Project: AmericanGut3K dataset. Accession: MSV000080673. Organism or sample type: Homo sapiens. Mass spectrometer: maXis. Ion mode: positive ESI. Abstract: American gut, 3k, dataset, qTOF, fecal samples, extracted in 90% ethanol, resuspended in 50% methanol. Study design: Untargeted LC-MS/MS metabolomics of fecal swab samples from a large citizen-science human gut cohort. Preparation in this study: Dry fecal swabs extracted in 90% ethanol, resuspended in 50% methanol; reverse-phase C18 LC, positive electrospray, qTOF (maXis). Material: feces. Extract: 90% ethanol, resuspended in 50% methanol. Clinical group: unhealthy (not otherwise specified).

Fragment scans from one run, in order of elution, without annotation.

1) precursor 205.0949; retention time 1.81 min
{"peaks": [[115.056, 2], [130.052, 2], [133.102, 4], [142.066, 3], [143.073, 6], [144.079, 13], [146.060, 21], [159.093, 5], [170.056, 6], [183.089, 2], [188.030, 2], [188.071, 100], [189.074, 8], [190.120, 2], [205.097, 14]]}

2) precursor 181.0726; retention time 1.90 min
{"peaks": [[84.955, 5], [95.013, 7], [95.084, 4], [97.969, 3], [98.977, 4], [102.968, 5], [111.965, 5], [120.047, 5], [124.049, 12], [137.092, 3], [141.960, 10], [146.057, 4], [149.072, 8], [152.970, 4], [154.094, 6], [157.976, 5], [159.032, 6], [159.810, 3], [159.962, 7], [160.159, 4], [164.080, 4], [181.073, 100]]}

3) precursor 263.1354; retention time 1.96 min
{"peaks": [[261.130, 100], [263.137, 41]]}

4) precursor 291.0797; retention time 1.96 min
{"peaks": [[88.989, 7], [123.064, 9], [134.074, 7], [160.035, 11], [160.074, 9], [181.066, 9], [187.005, 7], [207.079, 9], [215.093, 11], [221.069, 26], [227.876, 9], [230.057, 13], [231.082, 8], [243.090, 7], [249.054, 15], [251.088, 9], [254.189, 9], [268.082, 11], [270.999, 9], [289.087, 96], [289.172, 25], [291.079, 100]]}

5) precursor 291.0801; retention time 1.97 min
{"peaks": [[84.078, 5], [100.073, 5], [105.068, 4], [144.043, 5], [163.031, 5], [177.041, 14], [178.997, 6], [195.058, 9], [205.013, 7], [207.054, 12], [207.097, 7], [218.062, 5], [219.984, 5], [221.068, 14], [222.023, 7], [232.086, 5], [246.866, 7], [248.124, 5], [249.034, 6], [269.049, 6], [289.089, 100], [289.183, 12]]}

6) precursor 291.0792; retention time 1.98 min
{"peaks": [[103.954, 6], [119.088, 5], [131.069, 5], [133.017, 7], [141.038, 4], [151.030, 5], [160.064, 8], [177.050, 4], [193.093, 6], [200.062, 5], [203.071, 6], [204.036, 6], [218.083, 6], [221.073, 7], [226.127, 4], [231.087, 9], [246.119, 5], [251.080, 5], [272.120, 7], [278.914, 4], [289.089, 100], [291.080, 79]]}

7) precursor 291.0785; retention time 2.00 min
{"peaks": [[83.037, 10], [105.066, 12], [115.008, 11], [165.065, 10], [174.993, 13], [190.077, 13], [195.054, 19], [195.116, 13], [201.050, 13], [206.081, 10], [207.049, 17], [217.034, 10], [221.070, 13], [223.999, 10], [230.068, 10], [231.089, 26], [232.066, 14], [249.899, 14], [273.096, 23], [275.127, 18], [283.769, 13], [289.088, 100]]}

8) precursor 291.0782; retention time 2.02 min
{"peaks": [[108.866, 8], [115.059, 6], [116.072, 10], [118.085, 7], [133.022, 6], [143.062, 6], [145.022, 9], [177.041, 9], [181.043, 6], [195.055, 7], [200.069, 10], [201.067, 6], [207.116, 6], [221.071, 17], [222.016, 11], [231.090, 7], [234.116, 5], [247.122, 7], [259.114, 8], [289.087, 100], [289.170, 8], [291.081, 62]]}

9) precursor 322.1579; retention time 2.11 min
{"peaks": [[124.986, 4], [131.060, 5], [150.093, 4], [182.085, 5], [189.034, 3], [191.075, 4], [192.049, 4], [206.969, 3], [209.133, 4], [214.048, 4], [231.068, 3], [246.259, 4], [258.011, 3], [274.124, 4], [283.070, 4], [295.109, 4], [303.139, 100], [304.144, 13], [315.079, 6], [320.118, 4], [320.149, 6], [322.155, 25]]}

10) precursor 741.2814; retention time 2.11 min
{"peaks": [[160.006, 9], [189.058, 8], [190.997, 8], [232.095, 8], [254.305, 10], [301.125, 8], [317.059, 8], [332.944, 8], [333.062, 8], [349.108, 21], [421.129, 34], [428.127, 9], [484.684, 8], [562.592, 8], [578.239, 8], [584.084, 10], [608.631, 8], [613.678, 8], [636.560, 10], [648.044, 8], [723.272, 8], [741.278, 100]]}

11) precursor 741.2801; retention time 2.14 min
{"peaks": [[206.014, 4], [264.131, 4], [293.038, 6], [308.112, 5], [309.117, 5], [331.096, 5], [343.136, 6], [349.113, 12], [357.112, 5], [377.977, 4], [403.115, 6], [406.085, 5], [421.132, 30], [425.054, 5], [463.128, 5], [542.241, 4], [549.214, 5], [592.195, 5], [611.201, 5], [723.212, 5], [738.290, 4], [741.277, 100]]}

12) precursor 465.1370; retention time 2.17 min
{"peaks": [[105.070, 10], [143.048, 9], [203.107, 8], [220.071, 7], [224.012, 6], [238.027, 9], [242.097, 7], [257.998, 8], [265.103, 11], [280.025, 7], [281.103, 9], [317.124, 7], [358.312, 11], [367.081, 9], [403.160, 8], [418.059, 7], [449.197, 9], [455.040, 7], [462.169, 12], [462.257, 10], [463.298, 7], [465.139, 100]]}

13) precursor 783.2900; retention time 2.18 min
{"peaks": [[113.061, 4], [176.107, 4], [179.076, 5], [237.077, 5], [275.075, 4], [333.042, 3], [374.029, 3], [374.849, 5], [375.107, 5], [403.118, 7], [421.133, 41], [438.058, 4], [445.156, 4], [471.032, 5], [489.098, 4], [518.982, 4], [519.158, 5], [601.090, 5], [607.122, 5], [619.213, 5], [711.269, 6], [783.291, 100]]}

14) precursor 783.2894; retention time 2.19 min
{"peaks": [[189.076, 2], [257.064, 2], [349.108, 3], [385.145, 2], [401.081, 2], [403.121, 2], [410.866, 2], [421.132, 16], [422.135, 6], [423.114, 2], [423.144, 2], [445.128, 3], [593.171, 2], [609.211, 3], [610.204, 3], [637.231, 2], [693.240, 3], [711.283, 3], [712.270, 2], [765.276, 2], [780.773, 3], [783.288, 100]]}

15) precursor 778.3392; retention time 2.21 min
{"peaks": [[111.043, 21], [113.060, 20], [139.073, 9], [189.075, 100], [225.000, 8], [232.056, 9], [257.066, 10], [285.132, 12], [287.009, 8], [317.029, 9], [336.187, 10], [349.124, 13], [350.092, 9], [363.144, 9], [403.121, 10], [421.134, 44], [423.139, 9], [459.044, 9], [501.202, 10], [587.070, 8], [619.213, 8], [728.178, 10]]}

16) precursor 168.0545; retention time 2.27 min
{"peaks": [[81.071, 2], [84.958, 5], [113.036, 4], [119.002, 2], [126.043, 13], [127.011, 1], [132.024, 2], [133.039, 4], [135.051, 5], [139.051, 29], [139.980, 2], [140.029, 2], [144.043, 2], [146.040, 4], [147.038, 2], [148.059, 18], [149.073, 2], [150.106, 4], [151.024, 2], [155.048, 9], [163.020, 2], [168.054, 100]]}

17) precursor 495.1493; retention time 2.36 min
{"peaks": [[108.992, 4], [170.938, 5], [180.097, 18], [184.089, 5], [190.087, 6], [195.076, 4], [198.113, 5], [217.117, 5], [239.088, 5], [279.015, 4], [332.079, 5], [337.215, 13], [338.185, 4], [375.198, 10], [381.126, 4], [393.280, 6], [423.123, 7], [492.143, 5], [493.134, 6], [493.180, 4], [493.282, 6], [495.146, 100]]}

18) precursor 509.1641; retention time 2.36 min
{"peaks": [[158.117, 5], [197.073, 4], [213.087, 5], [232.134, 4], [239.094, 5], [265.109, 4], [283.185, 4], [294.073, 4], [301.073, 6], [310.183, 6], [327.212, 9], [355.029, 4], [390.175, 4], [393.229, 4], [429.171, 8], [460.073, 5], [479.788, 5], [506.126, 4], [506.204, 4], [507.164, 6], [507.197, 5], [509.165, 100]]}

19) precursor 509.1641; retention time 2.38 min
{"peaks": [[164.079, 8], [182.098, 9], [182.969, 7], [185.125, 7], [195.053, 8], [236.180, 8], [244.090, 8], [267.066, 7], [267.121, 7], [292.102, 11], [312.083, 10], [322.125, 7], [328.080, 7], [358.115, 8], [389.118, 8], [389.192, 9], [412.303, 8], [412.474, 7], [429.167, 19], [429.200, 14], [495.223, 16], [509.165, 100]]}

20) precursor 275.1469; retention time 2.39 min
{"peaks": [[93.071, 5], [111.038, 5], [120.082, 4], [128.037, 4], [132.054, 5], [142.055, 8], [158.090, 5], [162.065, 6], [165.060, 7], [183.081, 5], [185.074, 4], [186.103, 4], [206.985, 5], [217.040, 5], [217.114, 5], [221.048, 4], [224.099, 5], [232.117, 4], [236.215, 4], [258.170, 5], [273.172, 8], [275.146, 100]]}

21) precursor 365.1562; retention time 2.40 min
{"peaks": [[136.074, 1], [169.959, 1], [182.053, 1], [182.078, 3], [187.149, 1], [218.108, 1], [233.071, 1], [241.090, 1], [251.078, 1], [259.097, 1], [277.092, 1], [283.138, 1], [284.061, 1], [293.120, 1], [293.182, 1], [315.049, 1], [321.127, 2], [337.218, 1], [345.145, 1], [346.149, 1], [363.161, 21], [365.156, 100]]}

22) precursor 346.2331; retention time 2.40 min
{"peaks": [[89.059, 41], [90.063, 3], [133.085, 46], [134.089, 4], [177.112, 18], [183.078, 9], [221.139, 4], [239.149, 4], [283.173, 3], [327.201, 100], [328.205, 28], [329.208, 4], [344.229, 6]]}

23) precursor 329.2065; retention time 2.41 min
{"peaks": [[89.059, 87], [90.063, 5], [107.070, 3], [133.085, 98], [134.089, 9], [177.112, 41], [178.115, 6], [195.121, 2], [221.138, 8], [239.148, 8], [283.175, 8], [327.201, 100], [329.207, 4]]}

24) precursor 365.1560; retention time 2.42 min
{"peaks": [[305.157, 12], [363.162, 100], [365.156, 50]]}

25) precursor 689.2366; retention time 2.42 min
{"peaks": [[127.111, 2], [183.069, 2], [189.042, 2], [201.079, 3], [207.055, 10], [219.093, 7], [233.070, 12], [251.081, 13], [277.098, 10], [281.071, 2], [299.082, 8], [317.092, 3], [321.126, 8], [351.160, 4], [363.138, 2], [365.148, 46], [366.150, 9], [367.144, 2], [381.055, 3], [545.119, 2], [563.137, 4], [689.238, 100]]}

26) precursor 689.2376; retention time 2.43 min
{"peaks": [[127.112, 8], [189.040, 7], [207.054, 17], [219.092, 14], [223.086, 5], [233.069, 5], [251.079, 9], [277.101, 22], [299.080, 11], [303.112, 5], [321.121, 11], [347.075, 7], [349.183, 7], [351.169, 7], [365.145, 43], [366.160, 8], [379.122, 5], [399.064, 5], [489.474, 5], [545.130, 7], [563.128, 5], [689.236, 100]]}

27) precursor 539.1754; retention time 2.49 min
{"peaks": [[140.036, 3], [144.934, 3], [158.092, 3], [172.096, 4], [201.002, 3], [216.155, 3], [222.091, 3], [239.121, 3], [289.120, 3], [301.097, 3], [309.127, 3], [335.063, 3], [368.189, 3], [385.099, 3], [415.171, 3], [419.217, 10], [437.233, 6], [439.238, 3], [523.274, 4], [535.219, 3], [537.210, 4], [539.177, 100]]}

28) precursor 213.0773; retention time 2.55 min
{"peaks": [[80.047, 4], [89.058, 5], [116.947, 4], [126.032, 4], [139.076, 4], [147.037, 24], [155.983, 5], [158.974, 7], [160.047, 8], [160.990, 4], [165.974, 4], [168.119, 4], [179.001, 23], [181.002, 4], [189.960, 4], [191.070, 8], [192.015, 4], [194.083, 4], [195.109, 5], [205.013, 8], [206.015, 5], [213.077, 100]]}

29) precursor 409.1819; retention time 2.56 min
{"peaks": [[251.081, 2], [277.092, 2], [349.185, 7], [407.189, 81], [409.183, 100]]}

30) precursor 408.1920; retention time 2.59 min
{"peaks": [[349.184, 48], [350.186, 8], [408.193, 100]]}
